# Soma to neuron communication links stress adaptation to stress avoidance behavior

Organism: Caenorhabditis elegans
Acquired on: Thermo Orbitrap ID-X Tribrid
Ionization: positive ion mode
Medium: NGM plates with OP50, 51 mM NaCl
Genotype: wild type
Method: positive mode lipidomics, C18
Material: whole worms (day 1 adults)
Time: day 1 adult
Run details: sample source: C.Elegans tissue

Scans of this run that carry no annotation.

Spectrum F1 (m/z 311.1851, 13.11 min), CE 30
strong (>30%): 79.370 51.511 307.983 151.556 142.518 123.011 133.518 152.912 58.650

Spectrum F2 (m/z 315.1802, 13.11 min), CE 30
strong (>30%): 169.764 139.567 60.486

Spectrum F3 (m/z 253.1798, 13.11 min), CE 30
strong (>30%): 87.118 51.481 80.699 120.213 133.282 69.479 198.392 198.897 196.733 95.557

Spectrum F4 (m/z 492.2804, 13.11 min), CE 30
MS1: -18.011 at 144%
strong (>30%): 273.814 67.028 284.090 65.924 238.839 97.951 64.973

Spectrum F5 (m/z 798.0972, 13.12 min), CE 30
strong (>30%): 184.073
weak (<5%): 86.096 125.000

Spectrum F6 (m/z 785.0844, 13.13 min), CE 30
strong (>30%): 184.073
medium (5-30%): 146.982
weak (<5%): 86.096 125.000 615.534 504.347 579.525 601.510

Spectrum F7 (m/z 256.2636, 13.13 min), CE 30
strong (>30%): 256.262
medium (5-30%): 146.164 202.927 152.930

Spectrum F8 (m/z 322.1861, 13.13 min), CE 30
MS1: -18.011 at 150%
strong (>30%): 250.105 96.938 162.170 296.207

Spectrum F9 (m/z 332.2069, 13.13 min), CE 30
strong (>30%): 101.083 114.977 110.104 276.088

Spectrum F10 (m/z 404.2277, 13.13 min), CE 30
strong (>30%): 355.881 275.068 290.763 138.877

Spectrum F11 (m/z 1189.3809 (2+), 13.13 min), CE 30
strong (>30%): 184.073 808.583
medium (5-30%): 625.514 749.514 504.344 213.478 480.980 848.053 1149.185 208.821

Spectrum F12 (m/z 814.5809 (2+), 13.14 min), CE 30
strong (>30%): 504.345 1038.659
medium (5-30%): 194.481 184.943 312.433 324.798

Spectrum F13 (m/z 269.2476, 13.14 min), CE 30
strong (>30%): 50.949 78.941 78.889 92.849

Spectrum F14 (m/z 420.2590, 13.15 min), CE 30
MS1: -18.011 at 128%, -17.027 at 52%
strong (>30%): 275.672 156.125 63.576 81.042

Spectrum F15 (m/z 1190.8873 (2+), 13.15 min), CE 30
strong (>30%): 184.073
medium (5-30%): 504.348 808.582 625.514 809.591 749.507 786.607 750.513 384.188 787.608 1702.077 992.324 1592.359 656.205 656.392 185.077 396.562 185.484

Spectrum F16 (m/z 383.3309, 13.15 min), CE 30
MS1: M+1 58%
strong (>30%): 383.332
medium (5-30%): 113.965

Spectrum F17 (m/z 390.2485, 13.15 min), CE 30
strong (>30%): 149.023
medium (5-30%): 62.815 121.976

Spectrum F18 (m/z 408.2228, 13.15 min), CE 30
strong (>30%): 288.540 169.918 72.573 90.455 77.988 349.211

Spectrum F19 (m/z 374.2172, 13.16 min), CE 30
strong (>30%): 218.991 134.873 52.368 84.122 79.245

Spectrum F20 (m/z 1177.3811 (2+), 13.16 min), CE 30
strong (>30%): 184.074
medium (5-30%): 808.586 786.603 625.516 782.563 203.484 323.775

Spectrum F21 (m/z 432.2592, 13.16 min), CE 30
strong (>30%): 95.573 338.518 419.857 58.041 54.260

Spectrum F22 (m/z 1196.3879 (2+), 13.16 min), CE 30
strong (>30%): 184.074
medium (5-30%): 612.231 625.519 786.337 617.473 266.165 217.654 431.828 226.137

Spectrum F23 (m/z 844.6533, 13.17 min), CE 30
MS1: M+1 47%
strong (>30%): 184.073
medium (5-30%): 786.605
weak (<5%): 661.511 787.609

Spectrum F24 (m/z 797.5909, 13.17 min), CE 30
strong (>30%): 184.073
weak (<5%): 86.096 146.982 125.000 625.516

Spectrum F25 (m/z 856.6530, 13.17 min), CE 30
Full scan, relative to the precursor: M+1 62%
strong (>30%): 184.074
medium (5-30%): 173.171 265.864 106.062

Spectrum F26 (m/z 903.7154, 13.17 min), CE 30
strong (>30%): 184.073
medium (5-30%): 504.347 786.605 505.349 300.015
weak (<5%): 301.014 625.496 452.004 107.030 162.183

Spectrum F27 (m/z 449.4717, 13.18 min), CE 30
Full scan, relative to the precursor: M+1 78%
strong (>30%): 109.101 95.086 99.022 132.910 97.101 386.756

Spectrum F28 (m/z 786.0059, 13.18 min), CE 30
strong (>30%): 184.073
weak (<5%): 86.096 125.000

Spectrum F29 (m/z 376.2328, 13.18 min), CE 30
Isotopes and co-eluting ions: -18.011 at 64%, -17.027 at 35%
strong (>30%): 247.850 67.958 284.892 133.914 92.072 146.936

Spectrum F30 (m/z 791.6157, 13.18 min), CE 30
strong (>30%): 184.073 186.077
medium (5-30%): 185.077 187.081 156.827

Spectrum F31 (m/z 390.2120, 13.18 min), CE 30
strong (>30%): 149.023
medium (5-30%): 71.085 55.908 116.137

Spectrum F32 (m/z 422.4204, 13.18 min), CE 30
strong (>30%): 150.664 175.893 177.963 277.536 192.680 409.825 378.509

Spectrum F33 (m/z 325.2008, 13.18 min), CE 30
strong (>30%): 55.960 51.076 132.662 64.853

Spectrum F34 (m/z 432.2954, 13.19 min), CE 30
strong (>30%): 120.036 112.526 121.484 103.279 357.859 91.750 93.069

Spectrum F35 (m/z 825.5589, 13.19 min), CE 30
strong (>30%): 184.073
medium (5-30%): 185.077
weak (<5%): 125.000 162.956 186.078 766.479

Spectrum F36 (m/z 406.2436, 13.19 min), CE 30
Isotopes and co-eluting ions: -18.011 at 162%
strong (>30%): 138.957 67.536 105.802 290.603 186.862 57.988

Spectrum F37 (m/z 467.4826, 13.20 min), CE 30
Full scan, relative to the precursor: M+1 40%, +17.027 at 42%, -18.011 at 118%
strong (>30%): 63.292 240.751 97.101 204.360 143.494 139.038 135.352

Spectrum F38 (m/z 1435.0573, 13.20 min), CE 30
strong (>30%): 590.517 281.352 843.905 155.808 776.347

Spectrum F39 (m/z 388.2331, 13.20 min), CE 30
strong (>30%): 247.453 79.886

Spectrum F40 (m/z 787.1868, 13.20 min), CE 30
strong (>30%): 184.073
weak (<5%): 185.077 86.096 125.000

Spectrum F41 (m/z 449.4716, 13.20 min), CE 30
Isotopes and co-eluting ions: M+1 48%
strong (>30%): 137.744 69.712 82.768 88.112 95.816

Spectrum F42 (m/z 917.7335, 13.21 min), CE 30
strong (>30%): 184.073
medium (5-30%): 113.095 727.751 123.082

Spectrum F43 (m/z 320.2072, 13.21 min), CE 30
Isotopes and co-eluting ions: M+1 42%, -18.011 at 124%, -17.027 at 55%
strong (>30%): 62.024 122.259 78.246 196.356 66.123

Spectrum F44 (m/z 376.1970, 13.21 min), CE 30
strong (>30%): 131.113 92.148 116.807 261.018 181.398 100.379

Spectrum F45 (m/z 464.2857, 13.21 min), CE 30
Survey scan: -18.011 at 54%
strong (>30%): 151.893 65.932 424.973 197.830 150.840

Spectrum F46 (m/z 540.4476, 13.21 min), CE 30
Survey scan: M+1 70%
strong (>30%): 133.086 89.060 433.796 113.854 82.101

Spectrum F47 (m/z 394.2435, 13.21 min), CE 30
strong (>30%): 56.969 85.077 272.063 136.133

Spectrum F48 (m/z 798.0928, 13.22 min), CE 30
strong (>30%): 184.073
weak (<5%): 86.096 125.000 146.982

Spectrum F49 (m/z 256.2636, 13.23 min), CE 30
strong (>30%): 256.264
medium (5-30%): 54.267 52.173 117.057 202.833 115.202

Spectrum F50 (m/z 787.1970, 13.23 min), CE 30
strong (>30%): 184.073
weak (<5%): 185.077 86.096 125.000

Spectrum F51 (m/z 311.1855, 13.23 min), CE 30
strong (>30%): 74.810 119.868 84.271 247.904 62.014
